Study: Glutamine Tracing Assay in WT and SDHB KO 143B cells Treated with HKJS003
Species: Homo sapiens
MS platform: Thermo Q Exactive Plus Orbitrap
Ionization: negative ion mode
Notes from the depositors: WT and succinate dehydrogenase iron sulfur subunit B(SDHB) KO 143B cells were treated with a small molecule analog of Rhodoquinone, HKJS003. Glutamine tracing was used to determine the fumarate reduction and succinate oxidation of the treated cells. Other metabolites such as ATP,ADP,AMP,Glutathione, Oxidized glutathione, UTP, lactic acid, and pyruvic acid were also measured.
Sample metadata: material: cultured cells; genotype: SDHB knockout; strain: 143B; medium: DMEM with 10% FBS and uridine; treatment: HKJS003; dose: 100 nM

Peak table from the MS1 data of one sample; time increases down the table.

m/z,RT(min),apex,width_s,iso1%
290.906,7.50,5.1e4,14,-
257.925,7.51,1.8e5,19,-
380.906,7.51,7.3e4,17,24
369.129,7.51,6.8e4,13,-
336.899,7.53,3.4e5,20,25
363.023,7.53,3.2e5,12,12
97.003,7.53,1.7e5,19,-
108.901,7.53,1.6e5,25,-
132.945,7.53,1.4e5,19,-
275.935,7.53,1.3e5,17,-
110.898,7.53,1.2e5,22,-
267.035,7.53,1.2e5,10,-
277.932,7.53,1.1e5,17,-
206.072,7.53,1.0e5,10,-
253.942,7.53,9.2e4,16,-
396.865,7.53,7.1e4,19,41
333.916,7.53,6.8e4,19,-
315.905,7.53,6.5e4,20,-
365.889,7.53,5.2e4,14,-
290.073,7.53,4.8e4,10,-
287.050,7.53,4.7e4,12,-
441.001,7.53,4.6e4,13,-
418.113,7.53,3.2e5,14,16
259.921,7.53,1.3e5,19,-
389.020,7.53,6.9e4,10,-
440.873,7.53,5.7e4,13,34
278.938,7.53,5.3e4,14,-
311.042,7.53,5.2e4,12,-
302.928,7.55,8.9e4,15,12
362.027,7.55,7.0e4,13,-
278.929,7.55,5.0e4,17,-
364.889,7.57,2.2e5,19,-
254.939,7.57,1.7e5,17,-
234.931,7.57,1.7e5,19,-
199.953,7.57,1.4e5,19,-
348.888,7.57,1.2e5,15,-
328.925,7.57,1.1e5,16,-
200.951,7.57,8.4e4,16,-
163.039,7.57,7.8e4,10,-
348.087,7.57,6.2e4,13,-
